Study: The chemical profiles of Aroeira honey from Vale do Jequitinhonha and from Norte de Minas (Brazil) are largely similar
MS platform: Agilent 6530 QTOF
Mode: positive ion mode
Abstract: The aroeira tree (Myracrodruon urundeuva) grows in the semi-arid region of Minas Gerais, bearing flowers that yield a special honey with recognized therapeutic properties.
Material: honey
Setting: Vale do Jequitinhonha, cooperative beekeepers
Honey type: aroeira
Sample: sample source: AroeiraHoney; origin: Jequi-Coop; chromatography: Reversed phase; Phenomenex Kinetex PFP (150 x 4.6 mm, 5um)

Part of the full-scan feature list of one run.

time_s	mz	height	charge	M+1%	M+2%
720	121.064	2.8e3	-	-	-
720	397.139	2.3e3	-	-	-
720	445.800	2.2e3	-	-	-
720	369.062	2.0e3	-	-	-
720	241.090	1.8e3	-	-	-
720	393.139	1.6e3	-	-	-
720	450.163	1.2e3	-	-	-
720	406.248	1.1e3	-	-	-
720	297.112	3.3e3	1	27	-
720	313.126	2.5e3	-	-	-
720	150.091	2.0e3	-	-	-
720	273.135	2.0e3	-	-	-
720	346.125	1.9e3	-	-	-
720	273.168	1.7e3	-	-	-
720	261.131	1.1e3	-	-	-
720	398.154	1.1e3	-	-	-
721	450.243	2.4e3	2	49	-
721	123.116	1.7e3	-	-	-
721	476.212	1.5e3	-	-	-
721	135.115	1.5e3	-	-	-
721	109.068	1.4e3	-	-	-
721	477.823	1.3e3	-	-	-
721	267.158	1.2e3	-	-	-
721	475.251	1.1e3	-	-	-
721	123.096	2.6e3	-	-	-
721	353.243	2.6e3	-	-	-
721	118.916	1.8e3	-	-	-
721	428.161	1.6e3	-	-	-
721	200.107	1.3e3	-	-	-
721	158.190	1.1e3	-	-	-
721	336.108	1.1e3	-	-	-
722	143.067	1.2e3	-	-	-
723	160.078	1.9e3	-	-	-
723	137.133	1.3e3	-	-	-
724	118.065	1.5e3	-	-	-
724	175.086	1.2e3	-	-	-
724	171.101	2.2e3	-	-	-
724	241.144	1.4e3	-	-	-
724	216.159	1.3e3	-	-	-
725	241.945	1.6e3	-	-	-
725	140.962	2.1e3	-	-	-
725	198.148	1.8e3	-	-	-
725	115.958	1.6e3	-	-	-
725	145.048	1.2e3	-	-	-
726	185.041	3.4e3	-	-	-
726	145.954	2.9e3	-	-	-
726	138.089	2.5e3	-	-	-
726	139.963	2.4e3	-	-	-
726	299.089	2.3e3	-	-	-
726	140.997	1.7e3	-	-	-
726	103.074	1.6e3	-	-	-
726	222.957	1.5e3	-	-	-
726	221.077	1.3e3	-	-	-
727	100.957	4.2e3	-	-	-
727	277.134	2.2e3	-	-	-
727	131.930	4.8e3	-	-	-
727	184.985	4.4e3	-	-	-
727	160.075	3.3e3	1	18	-
727	158.997	3.3e3	-	-	-
727	151.035	2.6e3	-	-	-
727	294.920	2.4e3	-	-	-
727	112.006	2.3e3	-	-	-
727	112.955	2.2e3	-	-	-
727	101.964	2.2e3	-	-	-
727	133.928	2.1e3	-	-	-
727	439.807	2.1e3	-	-	-
727	168.982	2.0e3	-	-	-
727	111.010	2.0e3	-	-	-
727	205.086	1.9e3	-	-	-
727	186.982	1.9e3	-	-	-
727	142.999	1.7e3	-	-	-
727	131.949	1.5e3	-	-	-
727	170.981	1.3e3	-	-	-
727	137.964	1.2e3	-	-	-
727	238.143	1.2e3	-	-	-
727	265.021	1.1e3	-	-	-
728	451.789	4.6e3	-	-	-
728	172.862	2.6e3	-	-	-
728	100.932	2.4e3	-	-	-
728	333.155	2.1e3	-	-	-
728	165.901	1.7e3	-	-	-
